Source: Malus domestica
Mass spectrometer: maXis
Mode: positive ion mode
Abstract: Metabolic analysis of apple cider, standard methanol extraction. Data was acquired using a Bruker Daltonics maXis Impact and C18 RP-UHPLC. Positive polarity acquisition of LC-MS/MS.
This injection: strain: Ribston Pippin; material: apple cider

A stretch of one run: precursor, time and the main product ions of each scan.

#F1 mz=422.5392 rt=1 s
m/z;Height
112.9902;8
116.9841;8
131.0021;67
134.9983;7
149.0121;100
151.0105;7
167.0230;40
289.9383;5
297.9950;6
331.9525;6
393.9630;9
413.9749;6
415.9720;10

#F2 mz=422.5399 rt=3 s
m/z;Height
98.9757;12
112.9901;9
131.0031;54
149.0129;100
167.0238;51
286.9808;7
318.0001;7
373.9593;6
393.9658;8
415.9692;7

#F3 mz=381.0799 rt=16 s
m/z;Height
156.0390;8
166.9522;9
171.0417;9
193.0552;9
194.0708;6
202.0610;100
381.0788;11

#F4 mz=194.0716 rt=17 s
m/z;Height
98.9756;16
101.0097;61
103.0308;21
113.0089;19
115.0251;16
119.0196;100
121.0405;16
127.0263;15
131.0187;33
133.0357;37
137.0300;40
139.0240;23
143.0188;50
145.0354;33
149.0304;17
157.0356;62
161.0300;38
175.0458;44

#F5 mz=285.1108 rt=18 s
m/z;Height
124.0374;9
130.0447;8
133.0426;17
139.0428;11
142.0480;10
148.0482;19
157.0370;9
157.0520;10
161.0301;8
163.0525;14
175.0451;9
185.0670;16
194.0716;100
195.0714;17
202.0610;14
205.0557;11
223.0662;26
241.0776;11

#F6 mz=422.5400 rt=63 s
m/z;Height
112.9888;13
131.0015;85
136.0761;81
149.0125;100
167.0230;27
170.0491;18
198.0419;15
206.0690;12
216.0539;47
234.0650;47
239.0449;11
249.1587;12
311.1320;22
329.1403;17
331.9536;21

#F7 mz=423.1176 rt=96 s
m/z;Height
131.0017;5
149.0130;6
167.0225;5
174.9917;5
185.0129;18
193.0028;5
203.0235;57
221.0338;100
222.0373;6
239.0444;22
249.0286;9
267.0393;4
277.0605;82
278.0637;8
295.0703;4
331.0714;8
349.0802;5

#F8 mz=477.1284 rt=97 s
m/z;Height
185.0125;17
203.0231;52
221.0338;100
222.0374;7
239.0445;23
331.0704;38
332.0737;6
349.0813;18

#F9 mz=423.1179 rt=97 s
m/z;Height
149.0125;6
167.0230;5
185.0126;14
203.0232;46
221.0334;100
222.0372;7
239.0444;18
249.0294;8
267.0388;4
277.0601;77
278.0634;7
331.0705;7

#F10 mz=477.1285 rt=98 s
m/z;Height
185.0127;16
193.0025;4
203.0233;45
221.0336;100
222.0369;8
239.0446;20
331.0710;32
332.0738;6
349.0807;16

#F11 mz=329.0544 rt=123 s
m/z;Height
86.0954;5
107.0475;7
135.0440;16
145.0303;14
147.0456;7
149.0123;7
163.0395;100
164.0441;4
164.9855;11
187.1449;12
211.0301;4
224.9694;5
234.9699;15
237.0066;6
252.9769;30
253.9815;4
255.0179;10
273.0314;20

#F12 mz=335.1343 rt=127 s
m/z;Height
117.0337;7
120.0799;8
131.0020;16
135.0448;15
145.0287;13
149.0125;27
156.0380;5
159.1035;8
163.0398;100
164.0441;10
167.0225;11
217.0393;5
237.0069;5
245.0328;7
263.0460;5
273.0286;7
305.0549;7
323.0661;7

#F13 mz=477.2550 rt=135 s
m/z;Height
86.0983;15
135.0478;6
136.0758;7
144.0665;31
145.0666;6
163.0397;12
186.1188;6
207.1128;100
208.1149;11
209.1187;6
225.1238;22
235.1080;38
236.1102;7
243.1338;32
245.1508;5
253.1194;5
261.1421;9
348.1884;6

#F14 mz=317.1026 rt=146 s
m/z;Height
81.0695;4
86.0977;15
102.0908;6
115.0407;6
119.0488;9
123.0443;35
123.1165;9
124.0464;6
147.0455;33
149.0603;9
153.0524;10
165.0554;100
166.0582;7
173.1279;6
179.0702;6
207.0646;5
317.1012;5

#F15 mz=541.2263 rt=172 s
m/z;Height
86.0973;4
97.0312;2
163.0394;3
171.1148;2
204.0460;2
239.0868;3
248.0911;6
262.1305;3
284.1246;2
309.0486;3
323.0920;2
329.1145;2
335.0989;3
335.1530;3
361.0969;6
455.1163;2
493.1418;3
541.2258;100

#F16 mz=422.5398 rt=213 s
m/z;Height
112.9911;32
120.0779;18
131.0026;100
143.0943;16
145.0499;41
149.0117;91
159.0663;18
163.0423;16
167.0231;42
202.1083;26
216.1240;32
287.1137;15
346.1534;26
393.9808;21

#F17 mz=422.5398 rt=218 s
m/z;Height
98.9745;15
112.9913;12
131.0026;100
147.0452;11
149.0137;83
167.0228;26
221.0323;15
238.0507;12
273.0389;32
331.0430;17
347.0169;12
349.0603;17
415.9690;13

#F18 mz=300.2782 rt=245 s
m/z;Height
121.0362;27
137.0231;65
140.1432;97
149.0123;37
153.0205;100
165.0192;46
171.1282;26
183.0338;26
201.0536;50
209.1490;28
229.0528;54
235.1644;67
247.0617;35
257.0474;80
261.1844;26
285.0375;35

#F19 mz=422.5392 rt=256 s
m/z;Height
56.9612;6
112.9931;6
116.9871;7
131.0027;72
149.0133;100
167.0214;32
185.0117;6
203.0201;6
221.0347;9
223.0516;6
233.0345;7
277.0603;7
331.9446;8
351.9601;5
393.9732;16
395.9677;6

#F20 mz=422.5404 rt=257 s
m/z;Height
98.9767;15
112.9916;7
116.9856;12
119.0013;12
131.0025;95
137.0129;9
149.0128;100
167.0227;52
185.0188;8
221.0323;8
223.0477;10
245.9349;6
276.1098;6
331.9545;8
333.9551;8
353.9573;7
393.9705;13
413.9760;11

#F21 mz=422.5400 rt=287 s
m/z;Height
98.9767;12
112.9942;10
116.9859;9
131.0024;88
134.9996;8
149.0126;100
150.0139;15
167.0240;49
220.9964;10
223.0537;8
247.9351;8
281.0547;8
289.9427;18
413.9763;11

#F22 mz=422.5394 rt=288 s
m/z;Height
58.9623;8
98.9761;20
100.9902;8
112.9917;8
123.1165;7
131.0017;100
149.0134;85
167.0229;62
221.0350;8
269.9397;9
277.0590;8
351.9626;8
352.9473;7
393.9724;12
413.9804;10
415.9657;7

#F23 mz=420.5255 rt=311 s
m/z;Height
112.9890;11
131.0014;100
149.0136;92
167.0228;63
221.0313;13
319.0011;10
351.9612;13
353.9598;10
413.9846;15

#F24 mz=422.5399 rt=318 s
m/z;Height
98.9770;10
131.0041;100
149.0122;67
167.0238;59
202.1079;13
203.0215;9
221.0311;16
277.0607;15
393.9684;10
415.9709;9

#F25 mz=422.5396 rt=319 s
m/z;Height
98.9751;13
100.9891;11
112.9919;11
116.9859;9
119.0021;14
131.0021;100
149.0129;82
151.0115;10
167.0224;47
221.0345;9
223.0527;21
351.9637;13
413.9792;15

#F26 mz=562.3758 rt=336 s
m/z;Height
123.1180;6
219.1743;10
306.2051;7
362.2158;5
362.2678;100
363.2714;13
388.2877;6
525.3206;5
562.3741;50

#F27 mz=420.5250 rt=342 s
m/z;Height
116.9863;10
131.0016;100
149.0124;94
167.0227;33
331.9526;14
413.9806;11

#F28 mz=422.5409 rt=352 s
m/z;Height
98.9779;17
100.9929;8
112.9932;9
116.9831;11
131.0027;100
149.0127;75
167.0227;49
179.0230;8
185.0332;12
265.0634;12
274.9503;9
331.9594;8
377.0157;9
393.9683;10

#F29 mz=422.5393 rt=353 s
m/z;Height
112.9890;7
116.9853;8
131.0030;72
149.0125;100
167.0235;33
297.9883;7
311.9517;9
351.9597;8
393.9700;8
415.9644;9

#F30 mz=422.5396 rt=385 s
m/z;Height
100.9916;17
112.9899;11
116.9878;12
131.0020;100
134.9971;22
149.0135;91
167.0230;64
205.0346;11
297.9913;12
393.9700;16

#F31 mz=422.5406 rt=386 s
m/z;Height
82.9805;9
112.9920;12
119.0025;10
131.0020;100
149.0127;72
167.0226;35
223.0470;10
256.9788;9
331.9517;11
393.9715;9
413.9857;10

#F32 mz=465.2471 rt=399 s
m/z;Height
98.9742;5
131.0026;7
149.0118;6
465.2469;100

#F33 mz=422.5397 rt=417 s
m/z;Height
98.9773;13
112.9933;11
131.0013;56
132.0094;18
149.0120;100
150.0134;11
167.0237;56
351.9643;11

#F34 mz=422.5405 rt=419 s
m/z;Height
98.9749;17
131.0017;78
149.0132;97
167.0228;100

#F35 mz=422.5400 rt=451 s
m/z;Height
131.0020;54
149.0139;100
167.0229;56
205.0426;18

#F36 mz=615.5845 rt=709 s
m/z;Height
132.9882;7
135.0041;12
184.9802;4
191.0318;3
615.5808;100

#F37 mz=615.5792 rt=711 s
m/z;Height
132.9872;4
135.0036;12
184.9811;5
315.0022;4
615.5809;100

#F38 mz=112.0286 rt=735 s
m/z;Height
57.9366;44
59.9329;77
72.9398;100
82.9810;28
84.0175;29
84.9457;26
90.9482;87
92.9501;41
93.0227;73
97.0096;68
98.0078;36
99.9481;39
101.9505;71
102.9570;66
106.0158;46
107.0102;29

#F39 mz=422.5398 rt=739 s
m/z;Height
98.9768;29
112.9916;18
131.0017;74
149.0116;100
167.0220;46
189.0076;11
267.9366;11
291.9587;14
292.9836;15
320.3886;10

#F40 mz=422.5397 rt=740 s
m/z;Height
56.9665;8
98.9768;19
100.9908;13
112.9886;11
125.9940;10
131.0022;66
148.9700;11
149.0130;100
167.0247;50
245.9396;12
279.9310;8
291.9362;10
292.9259;8
299.9641;9
353.9583;9
377.0227;10
413.9789;8
415.9696;9
